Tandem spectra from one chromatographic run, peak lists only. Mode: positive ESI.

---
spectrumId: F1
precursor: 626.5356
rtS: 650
x: [626.5345, 624.4675, 623.4651, 623.0335, 564.4455, 563.4448, 371.2479, 311.2118, 99.0109, 84.9932]
RelativeIntensity: [999, 323, 480, 70, 148, 219, 167, 136, 86, 169]

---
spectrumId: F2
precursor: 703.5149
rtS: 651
x: [703.5142, 593.3929, 592.3894, 591.3868, 480.2628, 479.2566, 461.2429, 434.2847, 350.1497, 322.1529]
RelativeIntensity: [999, 12, 56, 172, 10, 45, 9, 10, 13, 11]

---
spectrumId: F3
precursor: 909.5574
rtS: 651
x: [909.5564, 633.2628, 632.2556, 631.2534, 613.2419, 587.2595, 581.2175, 556.2365, 555.2338, 537.2253]
RelativeIntensity: [769, 98, 360, 999, 146, 140, 112, 97, 224, 235]

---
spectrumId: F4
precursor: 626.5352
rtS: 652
x: [626.5352, 624.4674, 623.4658, 623.0347, 564.4440, 563.4384, 371.2475, 311.2096, 99.0101, 84.9930]
RelativeIntensity: [999, 455, 700, 149, 146, 307, 290, 115, 212, 164]

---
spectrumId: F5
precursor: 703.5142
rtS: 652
x: [703.5141, 593.3962, 592.3900, 591.3860, 480.2623, 479.2581, 462.2768, 350.1469, 322.1504, 304.1419]
RelativeIntensity: [999, 11, 78, 178, 10, 54, 9, 11, 8, 8]

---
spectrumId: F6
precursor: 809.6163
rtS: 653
x: [809.6165, 807.6125, 806.6710, 583.2541, 555.2197, 527.3561]
RelativeIntensity: [999, 7, 6, 7, 5, 16]

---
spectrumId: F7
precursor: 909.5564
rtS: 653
x: [909.5562, 633.2567, 632.2572, 631.2528, 613.2449, 587.2624, 581.2153, 556.2401, 555.2365, 537.2244]
RelativeIntensity: [834, 92, 366, 999, 159, 105, 133, 79, 159, 207]

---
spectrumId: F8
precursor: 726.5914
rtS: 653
x: [726.5917, 724.5585, 723.5621, 685.4365, 317.1593, 254.0567, 253.0545, 235.0449, 209.0597, 181.0264]
RelativeIntensity: [271, 249, 536, 268, 183, 195, 999, 183, 368, 301]

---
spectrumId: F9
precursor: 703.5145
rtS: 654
x: [703.5142, 701.5691, 647.4472, 593.3873, 592.3899, 591.3862, 480.2572, 479.2599, 255.1956, 161.1081]
RelativeIntensity: [999, 17, 9, 10, 64, 180, 12, 38, 8, 9]

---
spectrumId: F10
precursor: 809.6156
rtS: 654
x: [809.6152, 807.6448, 807.5857, 806.6383, 583.2573, 556.2136, 555.2238, 528.3571, 527.3469, 157.0988]
RelativeIntensity: [999, 7, 11, 7, 11, 6, 8, 6, 17, 6]

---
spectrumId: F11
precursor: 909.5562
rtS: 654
x: [909.5569, 633.2565, 632.2562, 631.2537, 613.2407, 587.2612, 581.2161, 555.2350, 538.2255, 537.2261]
RelativeIntensity: [841, 93, 416, 999, 214, 137, 157, 211, 89, 257]

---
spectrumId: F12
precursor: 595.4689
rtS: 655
x: [595.4680, 593.6772, 592.6723, 592.4758, 340.2204, 339.2195, 171.0893, 151.0851, 119.0535, 107.0536]
RelativeIntensity: [999, 316, 536, 177, 291, 657, 116, 330, 112, 160]

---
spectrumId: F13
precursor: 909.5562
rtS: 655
x: [909.5564, 633.2575, 632.2582, 631.2543, 613.2398, 587.2623, 581.2161, 555.2363, 538.2274, 537.2244]
RelativeIntensity: [879, 115, 401, 999, 175, 157, 135, 207, 94, 213]

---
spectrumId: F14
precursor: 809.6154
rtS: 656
x: [809.6151, 807.7081, 807.5978, 807.5573, 806.6387, 806.5975, 670.5547, 583.2490, 555.2175, 527.3456]
RelativeIntensity: [999, 15, 22, 15, 17, 20, 14, 19, 18, 14]

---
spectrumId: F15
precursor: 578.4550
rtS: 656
x: [578.4529, 197.0763, 196.0729]
RelativeIntensity: [521, 110, 999]

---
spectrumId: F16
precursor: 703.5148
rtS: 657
x: [703.5147, 701.5702, 700.5524, 663.4563, 607.3935, 592.3901, 591.3829, 551.3275, 495.2640, 107.0530]
RelativeIntensity: [999, 305, 50, 89, 139, 107, 172, 167, 137, 50]

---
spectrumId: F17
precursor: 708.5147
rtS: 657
x: [665.4601, 664.4593, 663.4556, 608.3940, 607.3895, 552.3305, 551.3279, 496.2639, 495.2625, 439.1969]
RelativeIntensity: [96, 364, 820, 392, 907, 367, 999, 254, 739, 149]

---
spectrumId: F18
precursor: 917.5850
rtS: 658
x: [917.5855, 886.5607, 885.5596, 640.2857, 639.2826, 607.2556, 580.2620, 579.2602, 552.2745, 503.2402]
RelativeIntensity: [999, 300, 428, 318, 842, 300, 220, 402, 150, 113]

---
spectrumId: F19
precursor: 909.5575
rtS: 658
x: [909.5566, 906.6533, 632.2549, 631.2523, 613.2471, 587.2598, 581.2125, 555.2407, 538.2311, 537.2261]
RelativeIntensity: [983, 113, 473, 999, 257, 134, 146, 214, 111, 267]

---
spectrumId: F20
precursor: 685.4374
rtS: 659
x: [685.4371]
RelativeIntensity: [999]

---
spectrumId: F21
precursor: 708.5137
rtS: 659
x: [664.4570, 663.4543, 609.3990, 608.3940, 607.3901, 552.3295, 551.3266, 496.2662, 495.2613, 439.1980]
RelativeIntensity: [385, 782, 96, 429, 978, 378, 999, 276, 821, 142]

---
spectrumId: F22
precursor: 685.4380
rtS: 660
x: [685.4377]
RelativeIntensity: [999]

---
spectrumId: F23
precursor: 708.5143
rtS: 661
x: [665.4601, 664.4578, 663.4547, 608.3947, 607.3909, 552.3302, 551.3265, 496.2665, 495.2625, 439.1974]
RelativeIntensity: [87, 402, 758, 411, 965, 374, 999, 268, 789, 132]

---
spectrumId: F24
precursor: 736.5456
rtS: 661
x: [736.5518, 734.5972, 733.5840, 670.5446, 669.5461, 607.3928, 605.4572, 551.3337, 495.2633, 74.0589]
RelativeIntensity: [228, 101, 85, 190, 325, 83, 85, 92, 93, 999]

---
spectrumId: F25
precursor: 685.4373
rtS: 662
x: [685.4373]
RelativeIntensity: [999]

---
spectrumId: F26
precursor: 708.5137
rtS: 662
x: [664.4572, 663.4541, 609.3954, 608.3938, 607.3903, 552.3295, 551.3261, 496.2657, 495.2618, 439.1971]
RelativeIntensity: [349, 701, 76, 412, 893, 355, 999, 285, 874, 143]

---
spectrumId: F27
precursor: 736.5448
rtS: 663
x: [736.5557, 734.6034, 733.5913, 733.5579, 670.5438, 669.5376, 428.3666, 361.2647, 182.0373, 74.0594]
RelativeIntensity: [197, 121, 141, 119, 109, 326, 106, 83, 90, 999]

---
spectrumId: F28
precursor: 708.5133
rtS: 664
x: [664.4571, 663.4527, 609.3948, 608.3923, 607.3899, 552.3284, 551.3270, 496.2646, 495.2603, 439.1964]
RelativeIntensity: [292, 647, 66, 361, 889, 308, 999, 269, 761, 157]

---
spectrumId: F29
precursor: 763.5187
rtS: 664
x: [761.6523, 761.5798, 760.6423, 760.5958, 707.5074, 559.5070, 196.0722, 184.0498, 102.0954, 101.0372]
RelativeIntensity: [261, 171, 500, 242, 73, 49, 54, 70, 98, 999]

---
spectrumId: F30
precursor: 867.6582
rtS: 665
x: [867.6563, 865.6260, 811.4716, 797.5264, 796.5211, 593.2661, 592.2609, 591.2574, 586.3989, 585.3973]
RelativeIntensity: [999, 10, 7, 31, 38, 15, 72, 198, 5, 5]

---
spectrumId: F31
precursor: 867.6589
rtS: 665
x: [867.6583, 865.6894, 864.6340, 798.5273, 797.5333, 796.5295, 593.2596, 592.2673, 591.2582, 585.3944]
RelativeIntensity: [999, 7, 7, 8, 18, 38, 7, 55, 103, 10]

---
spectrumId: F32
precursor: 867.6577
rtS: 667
x: [867.6584, 865.6230, 864.7362, 798.5283, 797.5392, 796.5278, 593.2735, 592.2599, 591.2620, 585.3951]
RelativeIntensity: [999, 15, 9, 8, 29, 62, 9, 11, 21, 11]

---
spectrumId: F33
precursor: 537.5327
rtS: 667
x: [537.5352, 300.2922, 299.2923, 284.2711, 283.2677, 282.2647, 281.2807]
RelativeIntensity: [31, 45, 200, 24, 199, 999, 207]

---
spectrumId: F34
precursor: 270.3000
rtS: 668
x: [270.3003, 227.2354, 226.2333, 186.1979, 184.1815, 135.0541, 119.0539, 102.0955, 100.0781, 95.0516]
RelativeIntensity: [999, 34, 139, 278, 40, 17, 23, 18, 20, 25]

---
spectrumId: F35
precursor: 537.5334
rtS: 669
x: [300.2985, 299.2917, 284.2715, 283.2686, 282.2641, 281.2806, 254.2319]
RelativeIntensity: [31, 187, 26, 220, 999, 159, 23]

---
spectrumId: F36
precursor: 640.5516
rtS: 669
x: [640.5499, 638.5365, 310.2957, 297.1923, 295.1760, 267.2516, 195.1527, 177.1402, 123.0865, 84.9924]
RelativeIntensity: [999, 259, 91, 271, 46, 43, 63, 41, 36, 175]

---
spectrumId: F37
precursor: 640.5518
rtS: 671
x: [640.5500, 638.5367, 356.2671, 310.3004, 298.2002, 297.1927, 267.2536, 195.1537, 177.1380, 84.9929]
RelativeIntensity: [999, 308, 37, 59, 36, 156, 38, 61, 55, 150]

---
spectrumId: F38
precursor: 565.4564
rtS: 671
x: [565.4583, 563.4412, 562.5229, 310.2075, 309.2048, 307.1888, 264.2532, 147.0893, 145.0744, 119.0542]
RelativeIntensity: [999, 201, 31, 42, 174, 157, 33, 37, 27, 45]

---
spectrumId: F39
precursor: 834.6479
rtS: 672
x: [834.6475, 831.6753]
RelativeIntensity: [999, 8]

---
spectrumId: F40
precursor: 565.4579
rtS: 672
x: [565.4562, 563.4470, 310.2991, 310.2068, 309.2036, 307.1903, 264.2514, 159.0894, 149.1055, 135.0869]
RelativeIntensity: [999, 92, 27, 49, 155, 61, 27, 22, 31, 24]

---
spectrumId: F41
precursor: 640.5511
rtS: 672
x: [640.5522, 638.5358, 637.4929, 298.1960, 297.1939, 295.1771, 177.1423, 144.0730, 95.0518, 84.9928]
RelativeIntensity: [999, 334, 42, 42, 283, 58, 86, 45, 46, 144]

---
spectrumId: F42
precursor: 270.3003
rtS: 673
x: [270.3000, 268.2455, 230.1257, 227.2367, 226.2338, 187.2017, 186.1998, 184.1852, 102.0971, 97.0705]
RelativeIntensity: [999, 25, 25, 28, 151, 48, 289, 62, 23, 21]

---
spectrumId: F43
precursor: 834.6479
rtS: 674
x: [834.6486, 832.7646, 832.6538, 831.6464, 831.6031, 820.6304, 565.4551, 563.4611, 226.9306, 158.9376]
RelativeIntensity: [999, 9, 21, 18, 13, 8, 17, 9, 26, 9]

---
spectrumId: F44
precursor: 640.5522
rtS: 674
x: [640.5513, 638.5363, 637.5198, 298.1970, 297.1939, 295.1775, 285.2641, 195.1534, 193.1363, 84.9933]
RelativeIntensity: [999, 356, 39, 41, 154, 36, 73, 38, 31, 116]

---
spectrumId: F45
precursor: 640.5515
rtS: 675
x: [640.5511, 638.5397, 356.2726, 297.1921, 295.1780, 258.1888, 195.1525, 193.1390, 177.1417, 84.9929]
RelativeIntensity: [999, 239, 49, 161, 39, 26, 59, 29, 56, 136]

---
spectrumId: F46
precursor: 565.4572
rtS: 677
x: [565.4568, 563.4420, 309.2062, 282.2641, 265.2562, 264.2522, 252.2508, 149.1042, 119.0544, 107.0537]
RelativeIntensity: [999, 24, 33, 36, 30, 160, 19, 18, 14, 14]

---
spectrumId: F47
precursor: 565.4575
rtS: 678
x: [565.4572, 563.4418, 309.2054, 307.1895, 282.2643, 265.2547, 264.2526, 252.2516, 133.0730, 107.0538]
RelativeIntensity: [999, 93, 54, 43, 32, 37, 223, 25, 16, 21]

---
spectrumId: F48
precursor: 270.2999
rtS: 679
x: [270.3003, 254.2334, 227.2392, 226.2342, 187.2013, 186.1994, 147.0923, 114.0975, 81.0321]
RelativeIntensity: [999, 24, 41, 137, 40, 354, 25, 32, 20]

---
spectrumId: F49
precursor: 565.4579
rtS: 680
x: [565.4586, 563.4432, 310.2083, 309.2053, 308.1960, 307.1928, 264.2527, 145.0728, 131.0566, 109.0685]
RelativeIntensity: [999, 719, 71, 261, 50, 124, 250, 44, 44, 70]

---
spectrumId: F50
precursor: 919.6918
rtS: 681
x: [919.6909, 917.6017, 645.2306, 644.2366, 643.2297, 639.2864, 627.2253, 626.2243, 625.2222, 621.2703]
RelativeIntensity: [999, 124, 118, 126, 325, 115, 133, 140, 452, 228]

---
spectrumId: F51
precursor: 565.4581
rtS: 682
x: [565.4547, 563.4418, 563.3755, 310.2094, 309.2065, 307.1895, 282.2640, 264.2560, 163.0865, 161.1073]
RelativeIntensity: [999, 559, 77, 291, 909, 140, 80, 184, 67, 133]

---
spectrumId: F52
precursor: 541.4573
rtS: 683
x: [541.4594, 539.4601, 539.2847, 538.6168, 499.2704, 311.2869, 284.2834, 283.2581, 264.2521, 256.2504]
RelativeIntensity: [999, 29, 28, 52, 40, 27, 39, 58, 49, 45]

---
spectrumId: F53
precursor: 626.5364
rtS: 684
x: [626.5349, 624.5251, 624.0388, 623.5052, 623.0325, 370.2894, 311.2095, 229.1816, 99.0111, 84.9932]
RelativeIntensity: [999, 62, 78, 27, 168, 33, 146, 26, 226, 113]

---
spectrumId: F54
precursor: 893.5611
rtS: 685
x: [893.5629, 617.2652, 616.2614, 615.2576, 614.2449, 583.2289, 541.2493, 540.2421, 539.2399]
RelativeIntensity: [230, 21, 75, 172, 32, 37, 68, 428, 999]

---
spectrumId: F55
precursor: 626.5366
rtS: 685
x: [626.5342, 624.5228, 624.0120, 623.5261, 623.0323, 312.2130, 311.2068, 257.2266, 99.0112, 84.9931]
RelativeIntensity: [999, 57, 27, 27, 141, 29, 94, 35, 244, 73]

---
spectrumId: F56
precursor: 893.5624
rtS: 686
x: [893.5601, 616.2615, 615.2565, 614.2512, 583.2303, 541.2463, 540.2424, 539.2399, 538.2399]
RelativeIntensity: [270, 100, 227, 29, 36, 87, 372, 999, 21]

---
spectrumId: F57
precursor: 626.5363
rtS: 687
x: [626.5356, 624.5255, 624.0314, 623.5152, 623.0328, 311.2082, 248.1090, 144.0740, 99.0106, 84.9929]
RelativeIntensity: [999, 39, 95, 29, 124, 87, 40, 35, 284, 111]

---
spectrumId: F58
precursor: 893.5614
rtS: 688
x: [893.5646, 616.2635, 615.2579, 614.2457, 583.2299, 541.2459, 540.2435, 539.2401]
RelativeIntensity: [313, 73, 208, 22, 23, 72, 366, 999]

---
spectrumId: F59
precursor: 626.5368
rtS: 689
x: [626.5367, 624.5118, 624.0369, 623.5162, 623.0281, 311.2100, 257.2329, 239.2222, 99.0104, 84.9925]
RelativeIntensity: [999, 88, 52, 68, 143, 122, 43, 35, 291, 73]

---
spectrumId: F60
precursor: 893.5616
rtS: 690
x: [893.5602, 616.2601, 615.2568, 614.2463, 583.2246, 541.2443, 540.2425, 539.2394]
RelativeIntensity: [243, 65, 189, 28, 20, 69, 374, 999]

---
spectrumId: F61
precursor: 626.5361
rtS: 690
x: [626.5377, 624.5295, 624.0399, 623.5228, 623.0313, 311.2114, 257.2281, 209.1714, 99.0116, 84.9935]
RelativeIntensity: [999, 39, 51, 56, 137, 92, 64, 33, 184, 79]

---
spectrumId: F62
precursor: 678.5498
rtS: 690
x: [678.5500, 676.5587, 675.5898, 615.5512, 614.5455, 424.2940, 423.3029, 422.3000, 358.3002, 331.2502]
RelativeIntensity: [999, 70, 55, 89, 281, 63, 80, 432, 148, 83]

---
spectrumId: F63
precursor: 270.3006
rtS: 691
x: [270.3004, 268.2400, 230.1176, 226.2355, 187.2035, 186.1985, 184.1833, 142.1326, 107.0565, 102.0959]
RelativeIntensity: [999, 31, 29, 160, 30, 278, 71, 26, 42, 56]

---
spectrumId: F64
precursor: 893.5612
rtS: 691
x: [893.5621, 616.2587, 615.2576, 614.2504, 583.2297, 542.2402, 541.2461, 540.2424, 539.2391]
RelativeIntensity: [255, 65, 221, 38, 29, 23, 80, 453, 999]

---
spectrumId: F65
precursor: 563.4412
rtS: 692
x: [563.4417, 561.5186, 561.3935, 560.5165, 309.2050, 307.1891, 304.2516, 226.9317, 163.0855, 149.0720]
RelativeIntensity: [999, 52, 38, 207, 51, 45, 39, 36, 36, 34]

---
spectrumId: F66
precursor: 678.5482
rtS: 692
x: [678.5488, 676.5473, 675.5912, 615.5459, 614.5451, 423.3023, 422.3010, 358.2988, 331.2503, 84.9932]
RelativeIntensity: [999, 85, 80, 202, 255, 127, 485, 170, 51, 60]

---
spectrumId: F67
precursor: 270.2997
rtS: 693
x: [270.2994, 268.2463, 226.2324, 204.0439, 186.1982, 184.1868, 124.0602, 102.0931, 85.0648, 69.0296]
RelativeIntensity: [999, 31, 206, 22, 240, 23, 28, 24, 25, 20]

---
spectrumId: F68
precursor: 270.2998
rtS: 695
x: [270.2997, 268.2465, 226.2349, 187.2018, 186.1991, 184.1830, 128.1134, 102.0936, 97.0673, 85.0661]
RelativeIntensity: [999, 21, 160, 19, 351, 37, 20, 25, 24, 24]

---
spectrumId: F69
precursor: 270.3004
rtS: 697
x: [270.3004, 268.2404, 254.2335, 230.1196, 227.2382, 226.2332, 187.2012, 186.1990, 175.1252, 102.0948]
RelativeIntensity: [999, 37, 21, 30, 41, 261, 32, 340, 28, 77]

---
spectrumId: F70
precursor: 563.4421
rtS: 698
x: [563.4406, 560.5193, 308.1937, 307.1902, 285.2050, 163.0867, 161.0710, 149.0694, 145.0750, 143.0591]
RelativeIntensity: [999, 103, 65, 331, 84, 96, 208, 47, 57, 49]

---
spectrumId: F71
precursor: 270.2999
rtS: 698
x: [270.3005, 268.2460, 254.2309, 227.2381, 226.2334, 186.1975, 184.1851, 142.1300, 97.0684, 83.0504]
RelativeIntensity: [999, 40, 29, 48, 186, 314, 51, 30, 31, 49]

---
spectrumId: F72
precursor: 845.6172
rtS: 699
x: [845.6162, 843.6539, 842.6626, 786.5976, 785.5969, 733.4850, 297.0833, 280.0747, 279.0707, 235.0755]
RelativeIntensity: [999, 91, 132, 44, 75, 36, 102, 29, 84, 21]

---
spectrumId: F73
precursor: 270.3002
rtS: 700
x: [270.2999, 268.2481, 254.2289, 226.2330, 204.0394, 186.1980, 184.1814, 97.0671]
RelativeIntensity: [999, 32, 33, 168, 35, 297, 33, 27]

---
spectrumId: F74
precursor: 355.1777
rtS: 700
x: [355.1757, 353.1410, 301.3183, 300.3134, 297.1384, 294.0693, 282.3014, 81.0354]
RelativeIntensity: [999, 99, 69, 259, 70, 56, 114, 51]

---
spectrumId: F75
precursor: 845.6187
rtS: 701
x: [845.6180, 843.6580, 842.6520, 786.5986, 785.5975, 733.4996, 673.4712, 298.0878, 297.0842, 279.0719]
RelativeIntensity: [999, 85, 134, 35, 62, 36, 36, 30, 86, 85]

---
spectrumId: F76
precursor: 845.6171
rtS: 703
x: [845.6171, 843.6525, 842.6470, 786.5990, 785.5923, 733.4899, 673.4719, 297.0818, 279.0724, 261.0592]
RelativeIntensity: [999, 94, 90, 26, 75, 33, 50, 99, 121, 26]

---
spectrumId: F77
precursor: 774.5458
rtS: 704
x: [772.5737, 771.6132, 732.5043, 731.5039, 710.5734, 709.5634, 633.5278, 463.2189, 163.9834, 104.0755]
RelativeIntensity: [999, 179, 216, 459, 94, 171, 162, 90, 315, 222]

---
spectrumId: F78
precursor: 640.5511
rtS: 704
x: [640.5504, 638.5348, 356.2670, 297.1917, 295.1795, 195.1524, 177.1405, 153.1398, 99.0099, 84.9927]
RelativeIntensity: [999, 233, 48, 293, 99, 59, 56, 47, 47, 160]

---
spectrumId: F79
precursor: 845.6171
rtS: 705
x: [845.6159, 843.6536, 842.6548, 786.6052, 785.5859, 733.4948, 673.4720, 297.0836, 280.0777, 279.0720]
RelativeIntensity: [999, 51, 53, 37, 87, 49, 37, 91, 28, 145]

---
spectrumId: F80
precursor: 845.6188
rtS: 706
x: [845.6184, 843.6440, 842.6546, 786.5897, 785.5922, 709.5626, 673.4595, 298.0891, 297.0830, 279.0713]
RelativeIntensity: [999, 39, 37, 68, 44, 82, 37, 36, 143, 154]

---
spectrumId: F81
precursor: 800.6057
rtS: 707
x: [800.6093, 798.6572, 798.5987, 798.5408, 797.6441, 797.5331, 796.5390, 184.0509, 132.0726, 104.0743]
RelativeIntensity: [999, 92, 59, 34, 62, 109, 34, 68, 103, 132]

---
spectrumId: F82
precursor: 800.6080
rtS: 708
x: [800.6074, 798.6370, 798.5217, 797.6439, 797.5298, 355.1822, 184.0483, 178.0844, 132.0736, 104.0746]
RelativeIntensity: [999, 83, 51, 69, 163, 44, 58, 52, 53, 121]

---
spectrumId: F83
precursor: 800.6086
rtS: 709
x: [800.6071, 798.6403, 798.5414, 797.6528, 797.5303, 355.1748, 184.0508, 132.0739, 105.0799, 104.0746]
RelativeIntensity: [999, 90, 69, 89, 147, 22, 70, 67, 23, 105]

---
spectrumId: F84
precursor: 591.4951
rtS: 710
x: [591.4930, 589.4588, 589.4052, 588.5542, 573.5506, 363.2775, 337.2453, 336.2467, 335.2427, 112.0810]
RelativeIntensity: [999, 44, 69, 179, 42, 49, 41, 107, 673, 33]

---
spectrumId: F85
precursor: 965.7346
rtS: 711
x: [965.7338, 894.5605, 540.2383, 539.2390, 416.2945, 310.2746, 309.2658]
RelativeIntensity: [999, 17, 17, 16, 9, 8, 10]

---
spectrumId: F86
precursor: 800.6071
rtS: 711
x: [800.6047, 798.6547, 798.5806, 797.6380, 797.5255, 796.5264, 184.0509, 178.0828, 132.0727, 104.0740]
RelativeIntensity: [999, 72, 51, 72, 105, 31, 55, 35, 77, 116]

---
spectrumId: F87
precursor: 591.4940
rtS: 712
x: [591.4960, 589.5571, 589.4397, 588.5489, 349.2667, 336.2491, 335.2449, 335.1699, 327.3226, 320.2307]
RelativeIntensity: [999, 111, 55, 452, 51, 79, 567, 42, 90, 49]

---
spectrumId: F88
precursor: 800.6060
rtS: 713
x: [800.6058, 798.6577, 798.5888, 798.5338, 797.6419, 797.5331, 185.0542, 184.0502, 132.0726, 104.0734]
RelativeIntensity: [999, 92, 49, 28, 94, 145, 25, 33, 145, 177]

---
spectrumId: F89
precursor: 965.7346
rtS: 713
x: [965.7349, 963.7610, 963.6774, 895.5826, 894.5418, 688.2592, 621.2427, 540.2440, 539.2540]
RelativeIntensity: [999, 67, 34, 44, 41, 52, 51, 34, 65]

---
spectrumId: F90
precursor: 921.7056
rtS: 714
x: [921.7041, 919.5869, 918.5860, 640.2838, 639.2850, 625.2169, 622.2721, 621.2667, 608.2608, 579.2601]
RelativeIntensity: [999, 65, 112, 62, 67, 26, 48, 31, 23, 31]

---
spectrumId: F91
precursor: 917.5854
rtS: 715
x: [917.5832, 899.5609, 640.2817, 639.2838, 622.2722, 621.2702, 607.2416, 579.2591, 310.2717, 309.2662]
RelativeIntensity: [999, 149, 272, 766, 265, 437, 149, 212, 187, 693]

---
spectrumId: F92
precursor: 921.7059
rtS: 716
x: [921.7065, 919.5997, 918.5927, 886.5541, 645.2656, 640.2808, 639.2826, 625.2181, 579.2585, 309.2669]
RelativeIntensity: [999, 27, 48, 23, 33, 34, 38, 39, 19, 20]

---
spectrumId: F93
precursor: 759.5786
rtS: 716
x: [759.5776, 757.6575, 757.5784, 756.6116, 648.4484, 647.4510, 535.3186, 409.3768, 349.1956, 311.2639]
RelativeIntensity: [999, 25, 65, 23, 56, 83, 45, 44, 27, 38]

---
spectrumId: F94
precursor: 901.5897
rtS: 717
x: [901.5883, 870.5665, 869.5630, 624.2891, 623.2846, 622.2799, 592.2652, 591.2603, 563.2622, 531.2350]
RelativeIntensity: [465, 112, 110, 205, 384, 163, 405, 999, 149, 101]

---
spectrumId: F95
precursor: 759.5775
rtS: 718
x: [759.5778, 757.5750, 756.6295, 649.4575, 648.4553, 647.4531, 536.3226, 535.3226, 349.1892, 97.0694]
RelativeIntensity: [999, 95, 17, 14, 47, 142, 15, 30, 20, 14]

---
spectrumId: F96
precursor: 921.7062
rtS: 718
x: [921.7070, 919.5905, 918.5841, 886.5554, 645.2698, 640.2822, 639.2789, 626.2311, 625.2213, 580.2651]
RelativeIntensity: [999, 282, 429, 147, 144, 189, 178, 178, 248, 143]

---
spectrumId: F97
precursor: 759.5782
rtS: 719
x: [759.5786, 757.5754, 648.4555, 647.4507, 536.3190, 535.3223, 423.1941, 349.1895, 149.1078, 97.0687]
RelativeIntensity: [999, 50, 47, 106, 12, 38, 9, 20, 11, 11]

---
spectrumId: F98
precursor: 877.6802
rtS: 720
x: [877.6798, 875.6088, 874.5786, 873.5792, 811.4602, 596.2823, 595.2785, 594.2772, 593.2706, 535.2426]
RelativeIntensity: [999, 27, 60, 29, 17, 42, 129, 90, 34, 22]

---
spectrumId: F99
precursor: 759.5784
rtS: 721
x: [759.5784, 757.5760, 756.5940, 649.4554, 648.4515, 647.4508, 536.3280, 535.3226, 423.1930, 349.1900]
RelativeIntensity: [999, 51, 11, 9, 48, 141, 10, 46, 15, 23]

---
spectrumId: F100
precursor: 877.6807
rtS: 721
x: [877.6801, 875.5745, 874.5828, 873.5869, 811.4651, 596.2873, 595.2783, 594.2776, 593.2697, 535.2584]
RelativeIntensity: [999, 12, 43, 13, 12, 42, 52, 58, 16, 11]

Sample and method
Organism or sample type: Sarcophyton glaucum
Instrument: maXis
Preparation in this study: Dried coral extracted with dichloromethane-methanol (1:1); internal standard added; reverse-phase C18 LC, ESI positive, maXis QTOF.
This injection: material: soft coral tissue, dried; genotype: clade D; method: C18 reverse phase, ESI positive, maXis; latitude and longitude as deposited: 7.08 N, 134.26 E; extract: dichloromethane-methanol (1:1)
Data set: Sarcophyton coral samples from Palau
